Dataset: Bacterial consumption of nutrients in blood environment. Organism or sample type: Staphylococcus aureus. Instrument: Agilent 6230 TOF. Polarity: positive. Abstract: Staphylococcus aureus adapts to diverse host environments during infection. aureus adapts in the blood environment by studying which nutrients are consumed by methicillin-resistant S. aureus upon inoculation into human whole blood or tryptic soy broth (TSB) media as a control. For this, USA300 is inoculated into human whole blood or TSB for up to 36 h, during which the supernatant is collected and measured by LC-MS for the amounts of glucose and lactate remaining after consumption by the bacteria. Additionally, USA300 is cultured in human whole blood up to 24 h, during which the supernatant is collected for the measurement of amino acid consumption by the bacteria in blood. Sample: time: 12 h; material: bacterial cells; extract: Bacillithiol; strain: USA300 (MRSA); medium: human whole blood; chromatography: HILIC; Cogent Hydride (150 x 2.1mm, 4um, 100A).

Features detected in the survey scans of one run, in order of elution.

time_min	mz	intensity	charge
8.84	235.170	1.6e4	-
8.84	277.219	1.4e4	-
8.84	224.036	1.2e4	-
8.84	176.146	1.1e4	-
8.84	357.090	9.5e3	-
8.84	58.068	8.3e3	-
8.86	372.253	3.9e4	1
8.86	198.108	1.3e4	-
8.86	323.972	1.0e4	-
8.87	358.241	4.3e4	1
8.87	346.241	2.3e4	-
8.96	203.147	1.9e4	-
8.97	267.118	4.6e4	1
8.97	281.120	8.1e3	-
9.02	504.341	8.0e3	-
9.04	186.219	1.9e4	-
9.04	445.293	1.0e4	-
9.05	280.126	1.3e4	-
9.07	141.110	4.8e4	-
9.07	189.050	3.9e4	-
9.07	471.106	2.7e4	-
9.07	292.845	2.3e4	-
9.07	503.335	1.9e4	-
9.07	243.159	1.7e4	-
9.07	77.075	1.5e4	-
9.07	489.211	1.2e4	-
9.07	262.179	1.2e4	-
9.07	363.073	9.8e3	-
9.07	534.782	9.5e3	-
9.07	489.316	8.6e3	-
9.07	123.923	8.2e3	-
9.09	567.287	8.4e3	1
9.10	243.167	1.8e4	-
9.12	415.043	2.8e4	-
9.12	483.314	1.9e4	2
9.12	112.891	1.7e4	-
9.12	547.361	1.3e4	-
9.12	575.263	1.2e4	-
9.12	276.871	1.2e4	-
9.12	90.087	1.0e4	-
9.12	554.373	9.2e3	-
9.12	473.325	8.4e3	-
9.12	158.150	8.3e3	-
9.14	363.081	1.0e4	-
9.14	429.300	1.0e4	-
9.14	321.142	9.0e3	-
9.15	277.114	1.6e4	-
9.17	353.222	3.1e4	1
9.17	194.116	1.8e4	-
9.17	150.124	1.4e4	-
9.17	277.104	1.4e4	-
9.17	179.093	1.2e4	-
9.17	328.284	1.0e4	-
9.17	140.991	9.5e3	-
9.17	338.341	9.4e3	-
9.17	358.979	9.0e3	-
9.17	278.210	8.6e3	-
9.17	174.935	8.2e3	-
9.19	284.038	3.0e4	-
9.19	233.086	1.7e4	-
9.19	460.317	9.4e3	-
9.20	284.029	3.2e4	1
9.20	131.113	3.0e4	-
9.20	553.369	2.7e4	-
9.20	516.244	1.6e4	-
9.20	69.041	1.2e4	-
9.20	112.995	1.1e4	-
9.20	106.079	1.1e4	-
9.20	394.353	1.0e4	-
9.20	383.149	8.2e3	-
9.20	448.255	8.1e3	-
9.22	140.999	1.0e4	-
9.24	194.124	2.2e4	-
9.24	155.131	1.1e4	-
9.25	417.041	2.0e4	-
9.25	170.055	1.7e4	-
9.25	233.077	1.7e4	-
9.25	416.279	1.6e4	1
9.25	127.011	1.6e4	-
9.25	134.113	1.0e4	-
9.25	510.783	1.0e4	-
9.25	405.108	9.0e3	-
9.25	365.160	8.8e3	-
9.25	89.058	8.3e3	-
9.25	385.272	7.7e3	-
9.27	170.064	1.8e4	-
9.27	203.076	8.2e3	-
9.29	397.260	2.2e4	1
9.29	106.086	1.3e4	-
9.29	453.212	8.6e3	-
9.29	141.034	7.9e3	-
9.32	189.059	3.8e4	-
9.32	196.081	1.4e4	-
9.34	415.050	3.0e4	1
9.34	471.113	2.8e4	-
9.34	371.262	2.6e4	1
9.35	131.121	3.4e4	-
9.35	823.221	1.2e4	-
9.35	567.291	1.1e4	-
9.35	473.333	8.9e3	-
